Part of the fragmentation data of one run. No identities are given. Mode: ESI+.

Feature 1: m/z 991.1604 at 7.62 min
[338.2133, 340],[338.7157, 151],[339.2141, 95],[653.4141, 41],[664.4351, 1000],[664.9381, 826],[665.4393, 587],[665.9419, 373],[666.4243, 80],[666.9336, 64],[672.4261, 70],[672.9360, 68]

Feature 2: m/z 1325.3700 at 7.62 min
[653.4535, 73],[654.4540, 41],[672.4260, 177],[672.9285, 143],[673.4318, 66],[675.4318, 1000],[676.4359, 810],[677.4401, 78]

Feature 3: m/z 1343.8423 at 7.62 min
[691.4083, 1000],[692.4118, 403],[693.4085, 175]

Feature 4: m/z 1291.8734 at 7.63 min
[285.2109, 40],[313.2292, 52],[341.2406, 95],[440.2950, 45],[440.3243, 61],[454.3304, 46],[458.3137, 114],[472.3386, 91],[474.3459, 43],[611.4426, 316],[612.4437, 91],[625.4559, 238],[626.4651, 125],[639.4374, 1000],[640.4356, 366],[641.3937, 63],[641.4306, 134],[653.4498, 997],[654.4611, 529],[655.4539, 172]

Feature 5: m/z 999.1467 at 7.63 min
[672.4243, 1000],[672.9267, 828],[673.4308, 503],[673.9321, 152],[674.4360, 74],[674.9193, 77],[675.3986, 60]

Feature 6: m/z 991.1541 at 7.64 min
[338.2130, 253],[338.7165, 160],[339.2195, 119],[664.4360, 1000],[664.9417, 730],[665.4374, 621],[665.9296, 213],[666.4326, 111],[672.4346, 94]

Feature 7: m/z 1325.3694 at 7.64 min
[653.4479, 75],[672.4281, 165],[672.9276, 110],[673.4268, 50],[675.4303, 1000],[676.4355, 791],[677.4380, 79]

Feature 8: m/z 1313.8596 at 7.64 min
[338.2121, 153],[341.2446, 79],[342.2552, 75],[473.3440, 65],[625.4608, 123],[626.4556, 193],[627.4552, 245],[628.4586, 153],[653.4477, 371],[654.4567, 825],[655.4570, 783],[656.4609, 606],[657.4554, 150],[661.4149, 475],[662.4263, 155],[664.4351, 1000],[664.9404, 631],[665.4341, 375],[665.9333, 198],[666.4394, 65],[675.4333, 576],[676.4329, 230]

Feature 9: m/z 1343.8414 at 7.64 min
[691.4095, 1000],[692.4096, 573],[693.4067, 230],[694.4115, 65]

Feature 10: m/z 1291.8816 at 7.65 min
[285.1913, 41],[285.2209, 66],[327.2329, 56],[341.2495, 47],[458.2865, 43],[458.3261, 94],[472.3481, 82],[473.3505, 68],[526.3499, 45],[611.4417, 168],[612.4380, 63],[625.4560, 236],[626.4360, 144],[639.4375, 742],[640.4412, 406],[641.4327, 83],[653.4496, 1000],[654.4547, 464],[655.4573, 97]

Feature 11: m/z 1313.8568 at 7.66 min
[338.2150, 193],[342.2460, 87],[625.4525, 118],[626.4623, 235],[627.4567, 206],[628.4315, 81],[628.4724, 138],[653.4488, 430],[654.4540, 943],[655.4581, 839],[656.4631, 477],[657.4578, 154],[659.4484, 114],[661.4213, 726],[662.4205, 227],[664.4390, 1000],[664.9401, 826],[665.4377, 428],[665.9247, 125],[666.4321, 99],[675.4312, 844],[676.4338, 357]

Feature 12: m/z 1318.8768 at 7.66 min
[625.4586, 51],[653.4487, 1000],[654.4582, 295],[661.4169, 228],[662.4239, 123],[664.4370, 981],[664.9349, 954],[665.4393, 516],[665.9442, 261],[666.4329, 102],[670.4771, 218],[672.4260, 501],[672.9172, 172],[675.4329, 315],[676.4457, 226],[677.4368, 62],[990.6595, 117],[991.1617, 196],[991.6575, 140],[992.1580, 61],[993.1807, 66],[1314.7816, 51]

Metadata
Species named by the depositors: Fungi
Instrument: maXis
Study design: A collection of fungal isolates from varied environments profiled by LC-MS on a maXis instrument for the GNPS platform.
Method: maXis
Project: Fungi Collection
